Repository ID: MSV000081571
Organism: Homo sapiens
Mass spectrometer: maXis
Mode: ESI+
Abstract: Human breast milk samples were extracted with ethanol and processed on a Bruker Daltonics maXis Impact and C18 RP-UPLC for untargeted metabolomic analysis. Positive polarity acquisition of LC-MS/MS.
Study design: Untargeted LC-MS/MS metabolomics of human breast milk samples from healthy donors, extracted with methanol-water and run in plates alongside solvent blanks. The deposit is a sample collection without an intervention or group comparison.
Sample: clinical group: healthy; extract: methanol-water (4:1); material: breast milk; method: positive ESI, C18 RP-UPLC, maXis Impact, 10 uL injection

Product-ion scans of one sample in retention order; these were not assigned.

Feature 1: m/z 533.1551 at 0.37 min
182.033 16
191.039 34
200.044 35
242.054 4
251.059 3
261.029 4
263.061 16
272.066 51
279.039 9
281.068 18
302.073 3
321.051 13
323.084 3
344.087 10
353.092 34
362.097 100
363.101 5
364.092 3
381.070 5

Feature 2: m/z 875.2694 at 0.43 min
353.092 5
362.097 100
363.098 10
533.154 11
533.655 3
534.156 3

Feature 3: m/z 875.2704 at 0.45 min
281.073 3
353.091 3
362.097 100
363.099 9
364.102 3
533.156 12
533.656 5

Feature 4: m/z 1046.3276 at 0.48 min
163.059 5
325.115 6
343.124 7
362.097 100
363.098 10
364.093 3
365.107 34
366.108 4
533.155 51
533.658 18
534.160 9
534.651 3

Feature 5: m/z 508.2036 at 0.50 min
117.059 3
120.080 100
122.090 3
131.051 3
145.051 16
147.061 3
149.057 6
152.070 7
163.062 4
166.086 61
167.089 4
173.024 4
182.034 4
191.040 3
200.044 14
252.191 5
261.030 6
264.066 9
279.045 6
321.055 3
331.105 3
337.095 6
338.102 3
346.097 3
362.095 8
365.105 56
381.075 5
435.141 4

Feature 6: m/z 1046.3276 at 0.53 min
163.061 9
325.113 11
362.097 100
363.097 6
365.107 33
533.154 55
533.653 21
534.159 7
534.659 3

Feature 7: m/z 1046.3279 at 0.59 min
91.040 3
163.060 8
325.112 9
343.124 7
362.098 100
363.095 9
365.106 26
366.112 4
533.152 40
533.657 19
534.153 4
534.654 5

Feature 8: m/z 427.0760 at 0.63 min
98.979 13
159.001 14
161.020 9
161.992 6
165.017 8
170.998 17
175.153 8
177.006 17
179.027 7
185.011 9
186.023 6
189.003 12
201.007 12
203.023 12
207.015 7
213.013 9
216.995 7
219.017 19
220.019 8
237.031 14
238.041 7
261.027 53
262.035 10
279.038 100
280.050 6
281.043 7
321.047 8
353.094 7

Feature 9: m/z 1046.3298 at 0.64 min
163.063 4
325.114 11
336.025 3
343.126 6
362.097 100
363.098 19
365.106 23
486.019 3
533.152 48
533.652 21
534.155 4
587.167 3

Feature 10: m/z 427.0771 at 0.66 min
110.972 5
124.992 5
145.050 5
146.052 6
153.065 8
170.999 18
171.113 6
175.016 5
177.015 8
179.024 7
182.995 5
186.072 6
195.015 6
200.021 7
201.009 20
204.008 5
211.016 5
214.996 5
219.019 15
237.030 14
261.029 62
279.039 100
281.042 8
282.132 6
284.057 6
289.249 7
299.170 5
307.062 8

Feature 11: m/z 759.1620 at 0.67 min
137.047 6
161.019 6
202.061 7
261.028 18
279.041 46
297.073 6
321.052 47
322.048 8
322.070 9
365.104 10
378.008 7
380.005 6
393.073 9
399.073 7
417.054 15
419.052 6
435.061 29
436.069 9
437.051 16
446.657 5
470.036 6
483.103 100
484.094 7
543.119 10
551.031 6
565.137 6
603.143 36
604.174 14

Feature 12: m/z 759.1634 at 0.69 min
261.030 35
279.040 44
297.055 9
321.050 100
322.052 11
323.047 9
329.033 15
361.016 7
365.107 12
366.111 15
393.072 16
416.026 8
417.044 32
419.045 12
435.012 9
435.058 50
437.056 17
483.100 85
483.305 7
484.107 9
488.072 7
491.059 11
508.151 7
513.121 8
544.140 7
603.146 47
647.064 7
759.172 9

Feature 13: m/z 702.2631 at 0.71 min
127.038 4
145.049 14
163.060 30
164.065 6
191.039 4
219.022 3
263.061 3
267.045 3
272.065 8
281.065 4
325.114 26
327.116 3
343.122 5
353.095 12
362.098 100
363.103 13
365.103 40

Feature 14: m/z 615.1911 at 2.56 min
301.073 18
337.106 100
338.107 20

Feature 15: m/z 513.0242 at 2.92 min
256.015 100
257.019 12
258.013 61
259.017 5
260.010 7

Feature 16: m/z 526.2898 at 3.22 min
129.100 5
144.963 5
147.117 5
150.098 5
193.933 5
203.025 6
235.083 5
239.858 5
260.105 5
269.936 6
276.832 6
293.084 4
318.939 6
327.010 5
332.044 5
349.053 5
356.780 5
366.438 4
370.216 5
371.078 4
376.877 5
391.094 5
464.227 5
484.863 5
489.858 5
493.131 5
493.785 5
526.291 100

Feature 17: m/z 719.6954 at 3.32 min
110.070 13
153.102 17
156.077 94
157.078 15
157.098 39
170.117 13
183.148 72
185.092 10
197.130 18
201.110 10
211.143 68
215.140 100
216.144 16
229.100 11
298.175 61
299.178 20
382.251 11
415.168 18
542.581 16
591.263 13
606.287 14
635.625 17
641.629 76
641.968 56
642.304 22
642.620 10
699.319 22
699.809 17

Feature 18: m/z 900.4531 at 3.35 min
116.071 54
129.105 32
183.147 23
187.108 33
197.163 21
211.143 33
240.134 41
258.143 22
267.141 17
295.140 28
309.157 32
313.155 25
327.162 30
343.234 19
353.213 29
354.210 17
370.176 38
371.229 100
372.233 41
441.209 42
556.270 26
853.936 21
854.423 24
871.692 34
871.941 69
872.199 23
872.440 19
900.461 60

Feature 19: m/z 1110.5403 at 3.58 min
120.080 4
129.102 4
183.150 13
189.125 7
191.117 4
211.142 16
219.109 7
259.092 5
286.177 100
287.178 15
288.179 4
385.245 9
401.240 6
774.367 7
885.918 4
961.455 4
981.498 4
981.685 5
985.138 4
1009.141 3
1009.978 5
1014.214 4
1015.227 4
1039.021 4
1039.251 4
1063.488 3
1091.777 4
1110.544 6

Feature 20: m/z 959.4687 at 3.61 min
143.118 4
183.149 19
184.153 4
189.122 5
211.144 21
212.148 4
286.176 100
287.178 22
385.243 4
858.405 5
858.906 5
859.388 4

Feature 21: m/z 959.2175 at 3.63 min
183.149 21
189.122 4
211.144 15
286.176 100
287.179 15
288.182 4
385.246 6
858.397 6
858.894 6

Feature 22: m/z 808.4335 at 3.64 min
136.076 40
169.135 34
183.148 62
197.127 29
205.119 68
211.146 45
230.112 42
252.109 46
280.164 100
282.181 44
298.176 34
334.186 43
365.207 36
413.717 31
426.235 36
427.708 31
428.211 33
448.229 56
456.272 29
476.234 89
519.270 36
572.330 41
578.263 39
666.353 37
691.349 85
692.354 49
729.406 57
730.410 50

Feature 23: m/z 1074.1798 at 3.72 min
183.149 14
184.148 3
189.119 4
211.143 23
284.163 5
286.176 100
287.182 16
385.243 8
813.031 3
845.713 5
896.401 4
940.094 7
940.421 5
978.787 4
979.133 6
979.445 3

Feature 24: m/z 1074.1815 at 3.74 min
168.068 4
169.131 4
183.148 28
189.125 7
204.088 5
211.144 18
244.093 5
286.175 100
287.182 16
288.177 8
366.137 5
385.250 8
845.380 7
940.090 3
978.775 3
979.135 5
979.784 4
1011.134 4

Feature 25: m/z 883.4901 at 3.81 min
101.072 41
169.133 77
183.149 51
197.128 50
199.182 65
205.120 100
211.145 98
227.177 45
280.162 96
282.183 53
298.174 50
334.182 42
341.219 62
426.234 52
456.777 41
572.334 85
589.823 70
638.851 44
676.379 44
729.396 73
740.373 44
744.411 49
744.905 53
753.397 59
754.406 40
804.437 49
862.474 92
863.476 44

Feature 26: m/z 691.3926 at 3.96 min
101.072 20
110.070 47
136.075 51
155.087 19
169.133 41
183.152 21
197.130 34
199.180 57
205.120 33
211.141 40
212.099 22
214.154 33
227.175 100
228.134 35
280.163 58
281.169 18
282.189 24
298.180 20
325.189 18
334.186 35
365.202 23
379.171 21
405.218 18
420.234 33
448.225 28
474.245 25
478.298 24
502.310 20

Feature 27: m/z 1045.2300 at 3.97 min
132.079 35
169.136 45
197.127 53
205.117 41
230.117 35
243.110 73
298.176 54
372.151 100
426.235 70
448.231 45
462.243 35
485.239 42
572.330 48
572.828 42
598.318 46
644.836 50
645.335 39
701.374 41
729.408 43
782.907 84
783.409 41
784.938 50
785.443 66
862.484 65
863.483 38
986.511 45
987.018 38
995.520 56

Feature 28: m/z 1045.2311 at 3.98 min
132.075 27
136.074 25
169.135 40
183.151 26
197.128 39
205.121 26
226.084 29
230.113 24
243.107 100
280.165 43
372.154 74
408.226 27
415.255 25
426.233 34
448.232 30
485.238 56
572.326 27
572.835 25
577.308 24
598.321 30
644.830 28
711.404 28
729.410 31
783.407 28
784.937 35
785.448 39
862.476 53
996.025 32

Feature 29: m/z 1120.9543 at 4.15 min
110.071 36
169.129 35
197.129 78
199.182 75
227.176 54
243.108 37
280.167 36
298.174 35
415.258 39
426.231 75
448.230 36
485.240 37
572.330 40
598.315 56
666.351 36
711.399 67
712.388 40
729.400 53
757.910 36
784.938 99
785.442 100
862.478 65
896.997 39
933.519 41
1052.918 47
1100.609 36
1109.125 41
1120.956 72

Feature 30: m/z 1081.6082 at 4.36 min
169.134 41
197.128 39
205.116 34
252.112 25
280.165 60
298.174 42
315.202 31
390.228 57
408.228 31
415.255 33
425.747 91
426.242 100
448.232 28
455.275 47
464.222 29
482.292 62
482.790 40
538.833 39
572.331 53
572.825 50
577.308 29
615.360 26
666.361 31
729.406 50
785.446 33
862.472 48
863.475 34
933.511 26

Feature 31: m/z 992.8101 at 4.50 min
169.133 100
183.148 70
197.128 68
205.116 50
211.145 54
230.116 35
252.108 34
280.165 64
282.181 52
298.178 49
315.203 50
325.188 64
413.732 32
426.238 49
448.227 48
495.293 58
509.315 36
572.328 61
572.827 39
577.314 36
603.347 33
608.385 41
622.395 42
659.890 33
721.464 58
722.460 34
729.403 52
862.475 66

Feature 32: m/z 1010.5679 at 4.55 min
136.077 32
143.122 35
169.133 44
183.151 43
197.129 86
205.121 71
211.143 55
230.115 38
252.107 64
280.166 35
313.194 35
325.186 100
326.185 36
334.183 33
396.221 71
426.234 82
448.231 47
464.220 38
509.309 50
572.329 66
572.837 29
577.311 29
622.394 53
679.415 34
711.401 32
729.399 46
792.498 43
862.480 58

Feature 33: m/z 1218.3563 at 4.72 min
101.069 42
185.128 66
197.128 55
205.119 51
211.146 51
226.120 74
226.158 42
280.165 56
298.213 58
323.170 58
325.188 26
326.186 24
354.179 63
426.236 68
448.222 29
552.310 24
572.327 60
573.330 26
620.376 45
729.401 30
784.954 44
785.447 38
785.944 32
862.474 65
863.474 26
1130.611 25
1143.649 100
1144.664 75

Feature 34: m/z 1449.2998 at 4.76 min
198.127 16
211.142 16
226.119 77
226.149 18
257.124 17
309.156 23
323.170 33
426.232 18
436.255 29
437.260 22
501.246 31
511.288 22
512.288 21
533.309 15
572.320 22
600.315 100
601.315 39
624.369 24
728.896 17
729.404 18
773.926 30
784.941 16
825.430 17
862.479 17
1035.572 33
1036.566 16
1059.615 22
1143.629 25

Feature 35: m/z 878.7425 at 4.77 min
110.073 36
155.117 60
156.118 16
169.133 21
183.150 19
197.130 44
198.123 24
203.121 100
211.142 75
217.133 29
226.118 47
226.151 15
231.117 42
242.187 21
245.133 46
310.212 37
326.208 27
339.205 15
507.228 38
525.339 18
527.319 25
622.398 16
815.445 21
815.795 15
818.510 19
836.516 25
837.523 18
845.428 16

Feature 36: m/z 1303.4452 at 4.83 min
183.148 40
211.144 34
226.119 100
226.156 22
309.154 41
323.170 24
327.165 42
354.175 25
355.234 39
436.254 36
440.248 33
453.244 23
511.289 80
624.372 91
625.372 29
697.367 32
721.422 20
784.952 23
785.939 22
862.475 27
905.480 21
952.541 24
1051.597 81
1052.591 47
1053.587 22
1143.653 40
1144.665 24
1276.717 22

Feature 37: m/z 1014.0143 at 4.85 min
101.071 15
169.133 14
183.148 37
197.127 18
198.123 13
199.181 20
205.118 17
211.142 22
226.118 100
280.167 15
282.179 14
309.158 19
323.172 37
327.167 17
354.177 41
365.206 15
426.233 13
436.259 24
448.226 15
453.245 23
511.285 27
572.326 13
598.300 13
624.370 31
697.368 14
729.402 15
862.473 14
873.552 16

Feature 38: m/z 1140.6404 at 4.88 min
169.133 16
183.149 32
197.127 20
198.122 16
204.089 15
211.144 34
226.117 100
226.157 16
227.175 14
298.178 19
323.169 33
327.164 15
354.174 17
355.235 23
426.228 15
436.254 20
440.248 22
453.240 21
483.296 21
511.285 33
572.337 15
572.822 14
624.367 33
697.367 16
862.478 22
952.537 17
1051.594 29
1052.609 24

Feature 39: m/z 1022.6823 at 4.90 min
115.090 12
138.054 12
183.147 30
186.077 22
198.126 29
204.087 20
205.114 15
211.143 26
226.119 100
274.092 19
323.169 19
327.163 15
328.168 13
339.200 15
354.184 17
366.137 21
367.232 16
410.237 13
426.237 13
436.252 26
453.241 20
484.244 12
511.281 20
552.301 13
553.309 12
666.354 17
677.394 14
697.367 12

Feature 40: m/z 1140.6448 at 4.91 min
138.056 32
168.063 24
183.149 43
186.075 27
197.127 22
204.083 50
211.142 47
212.149 18
226.120 100
227.121 21
227.174 18
252.107 28
268.163 20
309.151 37
325.187 27
327.172 37
366.142 45
408.258 24
436.253 42
440.249 21
470.243 19
511.279 22
533.310 20
578.313 20
598.304 28
624.367 40
697.364 21
1051.594 33

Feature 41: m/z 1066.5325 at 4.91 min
115.085 23
136.074 16
138.054 27
169.130 15
183.149 49
186.073 28
198.122 24
204.086 46
211.145 49
226.119 100
245.128 31
268.167 38
274.092 32
280.163 15
309.150 15
323.171 20
339.199 15
340.180 20
354.178 23
366.136 36
367.239 16
410.240 22
422.231 16
453.241 20
507.225 18
566.325 18
598.301 16
624.364 18

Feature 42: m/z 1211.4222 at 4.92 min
138.055 14
168.062 26
169.097 15
183.148 35
198.127 15
204.085 40
211.144 22
226.117 100
226.157 12
260.103 12
261.128 12
268.164 22
323.173 13
324.230 15
327.163 12
340.160 12
366.139 33
367.240 20
410.239 24
436.256 24
437.263 12
453.242 15
473.769 12
480.313 14
511.290 13
566.321 12
624.367 15
1143.637 16

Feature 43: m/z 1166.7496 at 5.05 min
183.149 46
198.124 22
211.144 48
226.119 100
226.155 19
245.128 16
282.183 13
323.172 32
325.184 14
327.166 14
339.203 15
345.179 16
354.175 21
436.253 44
440.252 16
453.254 16
507.224 14
511.286 14
533.309 13
598.302 23
624.374 18
640.377 20
640.885 13
785.442 12
946.545 12
1059.617 20
1143.642 19
1144.656 14

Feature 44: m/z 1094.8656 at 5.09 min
169.132 18
183.149 57
198.122 25
211.144 67
212.144 14
217.136 26
226.118 100
227.121 18
233.128 16
268.166 32
309.154 16
323.174 22
327.168 14
339.203 18
354.179 18
367.232 18
410.241 19
436.259 30
453.243 20
470.245 19
473.240 14
480.319 17
511.292 17
578.298 13
598.304 19
624.377 16
776.471 18
1059.622 16

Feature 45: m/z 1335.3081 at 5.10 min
101.073 18
115.088 21
120.079 27
138.054 18
169.133 20
183.152 21
198.123 17
200.141 20
211.145 47
217.133 27
226.123 100
233.124 22
240.168 16
245.131 28
268.164 24
323.177 22
339.192 28
367.231 21
388.166 23
410.239 27
425.253 18
426.237 16
436.254 51
453.235 18
534.305 22
579.319 19
889.547 18
1144.646 17

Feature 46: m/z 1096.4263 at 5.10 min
110.070 21
115.086 13
183.149 47
198.125 21
211.144 59
217.132 26
226.119 100
245.125 16
268.165 25
280.167 14
318.142 15
323.173 30
324.228 14
327.169 15
340.160 25
408.258 14
436.253 36
453.243 23
473.240 14
480.313 14
511.285 22
533.311 13
550.332 17
552.331 14
566.329 21
572.314 13
598.301 17
1059.630 14

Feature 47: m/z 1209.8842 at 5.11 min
86.101 15
167.084 14
183.148 35
197.128 17
198.123 26
211.144 44
226.119 100
245.130 25
261.120 14
268.162 32
323.175 21
340.175 16
367.227 17
410.234 26
436.255 28
437.215 14
438.230 33
439.261 14
473.247 21
507.220 19
511.295 26
529.289 13
624.377 20
698.378 15
740.357 14
776.459 15
1059.637 16
1143.649 13

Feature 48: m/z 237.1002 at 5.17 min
89.965 7
97.027 6
142.969 5
160.991 7
161.044 6
164.020 6
178.121 14
181.045 5
183.070 13
201.081 14
211.065 5
215.018 6
217.108 6
219.090 28
231.052 5
237.102 100

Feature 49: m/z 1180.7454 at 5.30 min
101.072 12
169.133 12
183.149 38
198.123 18
207.113 13
211.144 28
226.118 100
268.166 27
282.180 15
323.174 14
339.203 11
340.163 17
363.166 18
367.231 15
410.240 20
436.252 27
437.259 12
453.243 22
523.326 14
566.328 17
598.302 13
624.375 23
712.390 12
911.492 16
912.507 13
1059.628 16
1143.639 14
1144.654 11

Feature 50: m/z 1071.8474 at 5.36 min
183.149 42
198.127 28
211.145 30
212.146 21
217.135 17
226.119 100
227.118 24
245.129 23
268.164 20
282.182 15
318.153 15
323.171 20
354.176 31
408.258 23
436.254 33
453.246 38
470.240 15
507.226 17
511.287 32
549.309 16
566.320 16
598.300 22
599.307 15
624.371 22
677.391 15
683.383 15
862.465 28
918.509 14

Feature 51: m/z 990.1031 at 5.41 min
129.103 11
181.100 20
183.148 54
198.121 11
211.145 34
226.119 100
227.102 21
230.110 12
268.163 18
324.175 10
324.224 13
340.191 11
344.197 11
354.175 25
420.221 14
435.264 10
436.260 14
452.289 16
453.245 15
471.245 12
566.331 15
578.325 12
620.344 10
683.385 11
774.442 11
776.456 12
785.437 13
847.479 12
